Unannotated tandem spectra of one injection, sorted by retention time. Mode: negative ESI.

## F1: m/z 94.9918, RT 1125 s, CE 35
<peaks>
- [58.9707, 2]
- [76.9688, 73]
- [94.9918, 100]
</peaks>

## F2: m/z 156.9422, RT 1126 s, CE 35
<peaks>
- [74.9926, 2]
- [90.9701, 100]
- [93.0527, 9]
- [130.0400, 5]
- [156.9428, 5]
</peaks>

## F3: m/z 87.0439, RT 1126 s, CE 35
<peaks>
- [51.4466, 4]
- [55.8403, 5]
- [64.7016, 4]
- [70.3287, 5]
- [70.3948, 5]
- [71.8673, 4]
- [73.3967, 5]
- [75.8143, 4]
- [76.6966, 4]
- [87.0439, 100]
</peaks>

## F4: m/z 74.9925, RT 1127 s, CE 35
<peaks>
- [59.9661, 2]
- [72.9918, 1]
- [74.9926, 100]
</peaks>

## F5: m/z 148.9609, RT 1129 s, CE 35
<peaks>
- [62.0257, 1]
- [65.0134, 2]
- [74.9926, 59]
- [75.9934, 1]
- [79.0289, 1]
- [80.1164, 1]
- [81.0446, 1]
- [87.8961, 1]
- [90.9703, 1]
- [100.0043, 1]
- [106.0400, 5]
- [121.0508, 1]
- [148.9610, 100]
</peaks>

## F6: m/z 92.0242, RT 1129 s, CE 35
<peaks>
- [50.0024, 7]
- [64.0180, 2]
- [65.0133, 100]
- [92.0242, 61]
</peaks>

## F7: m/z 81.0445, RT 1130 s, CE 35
<peaks>
- [64.0181, 5]
- [65.0133, 15]
- [76.8912, 1]
- [81.0446, 100]
</peaks>

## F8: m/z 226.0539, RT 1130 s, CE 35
<peaks>
- [57.0334, 81]
- [61.9872, 8]
- [63.9613, 5]
- [68.0169, 2]
- [76.9903, 3]
- [92.0493, 12]
- [141.0006, 26]
- [152.9169, 7]
- [156.0117, 100]
- [156.0559, 3]
- [160.9354, 4]
- [195.2266, 2]
- [199.0619, 3]
- [226.0540, 54]
</peaks>

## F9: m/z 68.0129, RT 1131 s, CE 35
<peaks>
- [50.0024, 36]
- [65.9973, 3]
- [68.0130, 100]
</peaks>

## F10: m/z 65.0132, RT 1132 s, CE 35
<peaks>
- [64.0054, 2]
- [64.9691, 1]
- [65.0133, 100]
</peaks>

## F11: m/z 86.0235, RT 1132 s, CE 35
<peaks>
- [51.0758, 4]
- [55.0578, 5]
- [58.9617, 6]
- [86.0236, 100]
</peaks>

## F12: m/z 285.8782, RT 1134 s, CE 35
<peaks>
- [55.0477, 6]
- [62.0135, 5]
- [80.0372, 7]
- [137.9287, 6]
- [156.9421, 11]
- [179.0025, 5]
- [212.0745, 15]
- [215.9964, 6]
- [219.9061, 11]
- [226.9651, 11]
- [232.8957, 19]
- [271.8879, 7]
- [272.8882, 58]
- [285.8779, 100]
</peaks>

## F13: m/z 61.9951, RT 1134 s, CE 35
<peaks>
- [60.9920, 1]
- [61.9872, 100]
- [61.9952, 40]
</peaks>

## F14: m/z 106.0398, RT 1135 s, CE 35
<peaks>
- [59.9952, 1]
- [64.0181, 11]
- [65.0133, 13]
- [79.0288, 1]
- [102.9222, 1]
- [106.0399, 100]
</peaks>

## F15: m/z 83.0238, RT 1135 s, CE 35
<peaks>
- [56.0004, 1]
- [65.0133, 2]
- [83.0239, 100]
</peaks>

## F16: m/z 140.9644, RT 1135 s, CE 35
<peaks>
- [63.9612, 8]
- [74.9926, 100]
</peaks>

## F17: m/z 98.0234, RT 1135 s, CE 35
<peaks>
- [50.9628, 2]
- [70.0285, 3]
- [80.0243, 2]
- [84.0117, 2]
- [98.0236, 100]
</peaks>

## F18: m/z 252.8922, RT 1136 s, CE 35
<peaks>
- [74.9926, 17]
- [90.9701, 8]
- [128.0152, 2]
- [135.0904, 3]
- [136.0642, 2]
- [157.0510, 3]
- [166.9230, 6]
- [188.9191, 3]
- [216.9228, 5]
- [219.9060, 31]
- [226.9633, 3]
- [232.8958, 100]
- [239.9026, 6]
- [252.8927, 8]
</peaks>

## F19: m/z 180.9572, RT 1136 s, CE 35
<peaks>
- [74.9926, 100]
- [140.9646, 46]
- [158.9753, 16]
- [180.9574, 3]
</peaks>

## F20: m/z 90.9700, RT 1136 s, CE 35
<peaks>
- [50.0024, 5]
- [64.0180, 1]
- [73.0088, 1]
- [74.9895, 11]
- [90.9701, 100]
</peaks>

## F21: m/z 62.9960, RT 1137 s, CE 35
<peaks>
- [62.9961, 100]
</peaks>

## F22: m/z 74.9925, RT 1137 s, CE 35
<peaks>
- [59.9661, 2]
- [72.9919, 1]
- [74.9926, 100]
</peaks>

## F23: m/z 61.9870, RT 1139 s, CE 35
<peaks>
- [60.9919, 1]
- [61.9872, 100]
- [61.9952, 40]
</peaks>

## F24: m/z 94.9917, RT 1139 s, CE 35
<peaks>
- [58.9707, 2]
- [76.9688, 81]
- [94.9918, 100]
</peaks>

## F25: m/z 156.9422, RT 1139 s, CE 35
<peaks>
- [74.9926, 3]
- [90.9702, 100]
- [93.0527, 9]
- [130.0401, 4]
- [156.9429, 5]
</peaks>

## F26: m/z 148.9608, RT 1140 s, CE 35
<peaks>
- [65.9972, 1]
- [74.9926, 55]
- [75.9933, 2]
- [81.0446, 1]
- [106.0400, 6]
- [121.0508, 1]
- [124.0526, 1]
- [148.9609, 100]
</peaks>

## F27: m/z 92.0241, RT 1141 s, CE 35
<peaks>
- [50.0024, 7]
- [64.0181, 2]
- [65.0133, 100]
- [92.0242, 65]
</peaks>

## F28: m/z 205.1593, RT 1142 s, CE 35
<peaks>
- [56.9946, 3]
- [74.9925, 1]
- [90.9702, 1]
- [119.8823, 1]
- [138.9134, 2]
- [148.9610, 1]
- [164.9388, 3]
- [178.0615, 1]
- [190.9183, 1]
- [205.1593, 100]
</peaks>

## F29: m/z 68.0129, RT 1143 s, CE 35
<peaks>
- [50.0024, 38]
- [65.9973, 3]
- [68.0130, 100]
</peaks>

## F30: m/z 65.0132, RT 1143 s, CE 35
<peaks>
- [64.0055, 3]
- [65.0133, 100]
</peaks>

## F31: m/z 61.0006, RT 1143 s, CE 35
<peaks>
- [60.9919, 100]
</peaks>

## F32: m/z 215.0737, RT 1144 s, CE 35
<peaks>
- [65.9570, 11]
- [66.9649, 22]
- [74.9926, 4]
- [93.0528, 4]
- [142.9964, 4]
- [143.9999, 5]
- [144.0082, 5]
- [147.1000, 8]
- [148.9610, 34]
- [149.1156, 12]
- [174.9406, 9]
- [188.9538, 3]
- [192.9514, 7]
- [215.0738, 100]
</peaks>

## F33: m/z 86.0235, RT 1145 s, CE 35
<peaks>
- [53.6757, 4]
- [53.7052, 4]
- [55.9628, 4]
- [64.7128, 4]
- [65.0289, 4]
- [67.4443, 4]
- [68.8754, 5]
- [70.2706, 4]
- [70.4431, 5]
- [86.0235, 100]
</peaks>

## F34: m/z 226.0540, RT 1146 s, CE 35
<peaks>
- [57.0334, 68]
- [61.9872, 9]
- [65.0132, 4]
- [74.9926, 3]
- [92.0492, 7]
- [93.0333, 4]
- [141.0007, 24]
- [152.9164, 6]
- [156.0116, 100]
- [157.0516, 3]
- [160.9353, 3]
- [172.0510, 4]
- [199.0624, 3]
- [226.0541, 59]
</peaks>

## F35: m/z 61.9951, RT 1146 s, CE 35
<peaks>
- [60.9919, 1]
- [61.9872, 100]
- [61.9952, 38]
</peaks>

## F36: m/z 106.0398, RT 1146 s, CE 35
<peaks>
- [64.0181, 11]
- [65.0133, 16]
- [79.0289, 1]
- [106.0399, 100]
</peaks>

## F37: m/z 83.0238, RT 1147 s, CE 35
<peaks>
- [56.0004, 1]
- [65.0133, 2]
- [65.9973, 1]
- [83.0238, 100]
</peaks>

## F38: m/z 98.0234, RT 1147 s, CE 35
<peaks>
- [64.0579, 2]
- [68.0129, 2]
- [70.0286, 4]
- [88.9521, 2]
- [98.0235, 100]
</peaks>

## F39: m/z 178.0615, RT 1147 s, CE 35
<peaks>
- [56.9945, 26]
- [61.9872, 22]
- [62.0330, 17]
- [65.0134, 26]
- [82.0398, 38]
- [109.0394, 24]
- [119.0237, 28]
- [122.9664, 20]
- [136.0507, 31]
- [137.0348, 19]
- [137.9400, 24]
- [138.9362, 21]
- [160.0509, 22]
- [178.0599, 100]
</peaks>

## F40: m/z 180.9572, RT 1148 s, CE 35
<peaks>
- [74.9926, 100]
- [140.9646, 43]
- [158.9754, 16]
- [180.9576, 4]
</peaks>

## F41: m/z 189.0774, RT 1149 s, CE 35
<peaks>
- [56.9946, 7]
- [74.9926, 15]
- [90.9701, 6]
- [106.0400, 5]
- [120.0556, 3]
- [147.0667, 5]
- [148.0506, 5]
- [148.9610, 100]
- [149.9619, 6]
- [162.0663, 4]
- [174.9406, 11]
- [189.0776, 5]
</peaks>

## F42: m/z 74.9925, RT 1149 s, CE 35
<peaks>
- [59.9661, 2]
- [72.9919, 1]
- [74.9926, 100]
</peaks>

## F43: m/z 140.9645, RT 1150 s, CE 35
<peaks>
- [63.9613, 7]
- [74.9926, 100]
- [99.0553, 3]
</peaks>

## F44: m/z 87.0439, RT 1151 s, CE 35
<peaks>
- [55.0703, 4]
- [87.0439, 100]
</peaks>

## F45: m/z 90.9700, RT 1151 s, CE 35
<peaks>
- [50.0024, 6]
- [52.9822, 1]
- [59.9661, 1]
- [64.0181, 1]
- [65.0133, 1]
- [74.9895, 10]
- [90.9701, 100]
</peaks>

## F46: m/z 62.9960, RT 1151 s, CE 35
<peaks>
- [60.9919, 1]
- [62.9961, 100]
</peaks>

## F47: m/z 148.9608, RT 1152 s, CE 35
<peaks>
- [65.0133, 2]
- [70.8946, 1]
- [74.0380, 1]
- [74.9926, 58]
- [81.0447, 2]
- [90.9702, 2]
- [106.0400, 7]
- [121.0511, 2]
- [122.0240, 1]
- [122.0351, 2]
- [148.9610, 100]
</peaks>

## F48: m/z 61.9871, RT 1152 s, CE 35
<peaks>
- [60.9919, 1]
- [61.9872, 100]
- [61.9952, 40]
</peaks>

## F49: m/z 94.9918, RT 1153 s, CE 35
<peaks>
- [58.9706, 2]
- [76.9688, 75]
- [94.9918, 100]
</peaks>

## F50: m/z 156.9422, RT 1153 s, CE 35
<peaks>
- [74.9926, 2]
- [90.9701, 100]
- [92.0493, 2]
- [93.0527, 10]
- [130.0400, 5]
- [156.9427, 5]
</peaks>

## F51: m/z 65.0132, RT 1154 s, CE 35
<peaks>
- [64.0055, 2]
- [64.9690, 1]
- [65.0133, 100]
</peaks>

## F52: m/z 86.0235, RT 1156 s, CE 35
<peaks>
- [53.7069, 5]
- [53.8426, 4]
- [61.4222, 5]
- [63.3161, 5]
- [63.3180, 6]
- [73.4623, 5]
- [73.5804, 5]
- [79.2482, 6]
- [80.2700, 6]
- [86.0235, 100]
</peaks>

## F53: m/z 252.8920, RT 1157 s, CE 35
<peaks>
- [74.9926, 20]
- [90.9702, 8]
- [156.9423, 4]
- [166.9236, 4]
- [211.1752, 4]
- [212.9054, 4]
- [215.1298, 18]
- [215.1431, 13]
- [216.9230, 8]
- [219.9061, 41]
- [232.8959, 100]
- [234.9331, 5]
- [239.9027, 10]
- [252.8920, 20]
</peaks>

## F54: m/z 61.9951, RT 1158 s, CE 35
<peaks>
- [60.9919, 1]
- [61.9872, 100]
- [61.9952, 41]
</peaks>

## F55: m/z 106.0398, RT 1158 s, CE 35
<peaks>
- [64.0181, 11]
- [65.0133, 15]
- [79.0290, 1]
- [106.0399, 100]
</peaks>

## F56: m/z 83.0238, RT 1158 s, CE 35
<peaks>
- [65.0134, 2]
- [83.0239, 100]
</peaks>

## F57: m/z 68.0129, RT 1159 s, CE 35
<peaks>
- [50.0024, 38]
- [65.9974, 3]
- [68.0130, 100]
</peaks>

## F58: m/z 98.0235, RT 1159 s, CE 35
<peaks>
- [64.0180, 2]
- [66.0086, 2]
- [69.8971, 2]
- [70.0286, 2]
- [80.0129, 2]
- [80.0243, 2]
- [84.9797, 2]
- [98.0236, 100]
</peaks>

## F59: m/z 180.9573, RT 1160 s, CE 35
<peaks>
- [74.9926, 100]
- [140.9646, 42]
- [158.9753, 17]
- [180.9572, 5]
</peaks>

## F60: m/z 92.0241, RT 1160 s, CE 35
<peaks>
- [50.0024, 7]
- [65.0133, 100]
- [92.0242, 67]
</peaks>

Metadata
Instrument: Q Exactive
Run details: latitude and longitude as deposited: 48.15 N, 123.01 W; material: marine particulate matter on filter; dose: 90 nM; treatment: 13C7,15N-labelled homarine; time: 12 hours; setting: Puget Sound seawater, 8 m depth, summer; method: HILIC negative mode DDA
Study: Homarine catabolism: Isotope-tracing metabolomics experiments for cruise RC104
